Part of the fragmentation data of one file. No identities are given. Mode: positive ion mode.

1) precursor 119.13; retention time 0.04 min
59.8910 = 58, 73.9309 = 17, 90.9305 = 34, 93.0407 = 74, 99.9168 = 11, 101.0163 = 100, 101.9156 = 25

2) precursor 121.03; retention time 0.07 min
92.8855 = 10, 101.8772 = 100, 102.8516 = 8

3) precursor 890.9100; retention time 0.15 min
383.2287 = 44, 384.1577 = 11, 627.3787 = 100, 628.3844 = 25, 629.4100 = 4, 832.9091 = 2, 845.4130 = 4, 871.4457 = 6, 872.4116 = 18, 873.4264 = 14

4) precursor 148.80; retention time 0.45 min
101.9180 = 14, 130.0250 = 100, 130.9321 = 12

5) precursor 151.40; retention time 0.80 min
80.9404 = 12, 93.0027 = 3, 103.9710 = 7, 104.9549 = 20, 105.9873 = 8, 106.9780 = 4, 108.9694 = 8, 109.9878 = 7, 123.0323 = 5, 127.9040 = 2, 132.9174 = 36, 133.8880 = 100, 134.8936 = 28

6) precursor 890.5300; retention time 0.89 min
383.2845 = 44, 627.3285 = 100, 628.3110 = 56, 759.5455 = 6, 871.4920 = 45, 872.6371 = 18, 873.1818 = 5

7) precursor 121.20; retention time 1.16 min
71.9770 = 6, 74.9519 = 13, 92.9842 = 20, 94.0303 = 2, 101.8763 = 100, 102.9212 = 29

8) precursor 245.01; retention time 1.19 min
111.9375 = 9, 115.0864 = 7, 120.0084 = 13, 128.9505 = 6, 147.0847 = 24, 147.9997 = 5, 181.0319 = 22, 184.9195 = 4, 198.1374 = 5, 199.0912 = 5, 200.0365 = 6, 201.0524 = 4, 209.0438 = 3, 217.0975 = 29, 226.0839 = 59, 226.9929 = 100, 228.1444 = 19, 236.1807 = 3

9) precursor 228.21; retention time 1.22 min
69.9605 = 17, 115.9091 = 3, 184.2329 = 6, 185.0420 = 6, 199.1675 = 28, 209.1101 = 100, 210.0758 = 14

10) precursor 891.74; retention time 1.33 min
383.3147 = 20, 544.0909 = 4, 553.5145 = 100, 627.3167 = 21, 627.8612 = 8, 628.4640 = 53, 756.2300 = 7, 856.4546 = 4, 860.3636 = 4, 872.3336 = 41, 873.3611 = 30, 873.9959 = 40, 874.4979 = 8

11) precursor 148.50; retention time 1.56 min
101.8945 = 19, 129.8529 = 100, 130.8952 = 13

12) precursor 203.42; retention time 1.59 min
73.9114 = 14, 85.9085 = 4, 97.9091 = 2, 112.9512 = 33, 129.9957 = 8, 132.1680 = 4, 142.8919 = 52, 143.9113 = 5, 157.0414 = 9, 158.0823 = 3, 159.0138 = 3, 161.1250 = 10, 167.0951 = 5, 175.0258 = 13, 175.9177 = 6, 182.9601 = 3, 184.1732 = 4, 184.9751 = 100, 185.9311 = 19, 191.8869 = 3

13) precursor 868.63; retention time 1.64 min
338.3132 = 100, 419.0028 = 7, 475.1681 = 20, 641.0909 = 2, 835.1818 = 2, 851.3171 = 12

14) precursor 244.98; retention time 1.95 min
111.9615 = 5, 115.0461 = 4, 120.0096 = 13, 129.0920 = 5, 147.0669 = 16, 147.9644 = 4, 156.1254 = 6, 181.0288 = 18, 185.0596 = 5, 198.1858 = 4, 199.0322 = 4, 216.1319 = 3, 217.0639 = 35, 226.0756 = 71, 227.0390 = 100, 228.1349 = 16, 235.8773 = 7

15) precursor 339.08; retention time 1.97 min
110.9075 = 3, 114.0891 = 2, 123.0717 = 2, 135.0434 = 2, 138.9840 = 2, 142.0341 = 4, 149.0650 = 4, 156.0038 = 3, 163.0208 = 2, 170.0452 = 4, 177.0601 = 2, 184.0457 = 4, 198.2059 = 5, 205.2373 = 2, 212.1810 = 8, 219.1180 = 2, 226.1677 = 7, 240.2424 = 8, 254.2543 = 8, 268.2451 = 6, 282.0655 = 4, 303.2857 = 51, 304.2931 = 15, 321.1667 = 100, 322.2256 = 23

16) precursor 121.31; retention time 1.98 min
73.9105 = 30, 92.9885 = 30, 101.9338 = 12, 102.9459 = 100, 103.8487 = 10, 104.9151 = 6

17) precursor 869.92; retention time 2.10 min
338.2657 = 100, 339.4076 = 11, 475.0071 = 23, 476.2650 = 2

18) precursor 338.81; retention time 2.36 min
127.9913 = 3, 135.0808 = 2, 142.0770 = 3, 149.0455 = 3, 156.0127 = 3, 163.0779 = 4, 170.0925 = 3, 177.0938 = 2, 184.1074 = 4, 191.1809 = 2, 198.1785 = 5, 212.1404 = 5, 226.0940 = 7, 240.1582 = 6, 254.2056 = 6, 268.2879 = 6, 282.2881 = 4, 303.2683 = 51, 304.3160 = 7, 321.1853 = 100, 322.2278 = 12

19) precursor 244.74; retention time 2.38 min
111.9569 = 8, 114.9733 = 5, 120.0758 = 16, 129.9951 = 4, 146.9971 = 25, 148.0667 = 5, 181.0197 = 25, 184.1597 = 4, 185.1068 = 5, 209.0855 = 7, 213.2643 = 3, 214.0930 = 3, 217.0952 = 39, 226.0167 = 78, 226.9696 = 100, 228.0977 = 10, 236.1382 = 2

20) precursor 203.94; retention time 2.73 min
73.9022 = 19, 95.0859 = 5, 112.8640 = 23, 125.9057 = 6, 130.0222 = 8, 132.1325 = 3, 134.8598 = 2, 142.9872 = 66, 144.0447 = 5, 147.0067 = 6, 148.8671 = 3, 155.8145 = 4, 157.0510 = 9, 157.9246 = 12, 161.1252 = 8, 162.0116 = 4, 172.9486 = 4, 175.0398 = 2, 184.9638 = 100, 186.0522 = 52, 187.1514 = 10

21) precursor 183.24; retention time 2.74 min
135.9361 = 16, 136.9751 = 3, 165.1339 = 100, 165.9602 = 10

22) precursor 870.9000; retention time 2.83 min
338.3918 = 100, 339.3772 = 52, 340.3321 = 10, 476.1492 = 21, 664.1351 = 3

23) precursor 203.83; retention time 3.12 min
73.9529 = 16, 86.0980 = 6, 112.9819 = 25, 126.1376 = 7, 143.0086 = 44, 144.0108 = 6, 147.1331 = 10, 156.9219 = 12, 158.0413 = 17, 161.0137 = 9, 175.0976 = 8, 176.1401 = 5, 185.0788 = 100, 185.9859 = 62

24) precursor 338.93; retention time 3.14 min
125.0788 = 2, 128.0386 = 3, 135.0169 = 2, 142.0590 = 2, 149.0267 = 3, 156.1738 = 3, 163.0817 = 3, 170.1420 = 3, 177.0463 = 3, 184.0469 = 4, 198.0836 = 7, 205.2458 = 2, 212.2092 = 6, 226.1926 = 6, 240.2784 = 8, 254.1519 = 6, 268.1992 = 5, 282.1728 = 5, 303.2040 = 49, 304.2575 = 13, 321.2496 = 100, 322.2392 = 20

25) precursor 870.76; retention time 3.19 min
321.3188 = 3, 338.3608 = 100, 418.9512 = 3, 475.0709 = 22, 476.1842 = 20, 771.0527 = 4

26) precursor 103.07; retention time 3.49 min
55.8941 = 19, 56.9203 = 2, 73.8829 = 100, 75.0071 = 6, 84.9617 = 12

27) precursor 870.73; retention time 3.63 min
338.3846 = 100, 339.3553 = 54, 419.1360 = 4, 420.2225 = 4, 475.2309 = 3, 476.0898 = 19, 851.2689 = 7, 853.4136 = 4

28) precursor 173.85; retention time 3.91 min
70.0031 = 18, 113.9711 = 65, 127.0608 = 61, 128.0238 = 52, 128.9543 = 8, 131.0621 = 53, 144.9571 = 11, 154.9470 = 25, 155.9720 = 100, 157.1756 = 18, 165.0909 = 4

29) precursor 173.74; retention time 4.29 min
69.9042 = 12, 90.8686 = 8, 113.9877 = 69, 116.0909 = 4, 127.1396 = 24, 128.0432 = 67, 130.9587 = 25, 141.0095 = 14, 145.0198 = 19, 147.0000 = 4, 155.1085 = 35, 156.0004 = 100, 165.0000 = 4

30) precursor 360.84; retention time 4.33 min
116.1198 = 2, 132.0341 = 15, 213.1812 = 7, 217.0864 = 4, 229.0313 = 26, 245.0258 = 100, 246.0364 = 12, 262.9968 = 3, 325.0454 = 23, 338.3122 = 4, 342.0913 = 23, 343.0701 = 24, 344.0813 = 5, 350.7173 = 3

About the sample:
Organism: Streptomyces coelicolor
Mass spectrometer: LTQ FT
Preparation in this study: nanoDESI-MS directly from colonies on agar; polar and non-polar extraction solvents; LTQ FT instrument.
Sample: method: nanoDESI-MS non-polar; time: day 2; material: colony on agar; treatment: HYM signaling metabolite
Dataset: Streptomyces coelicolor vs. bacterial signaling molecules
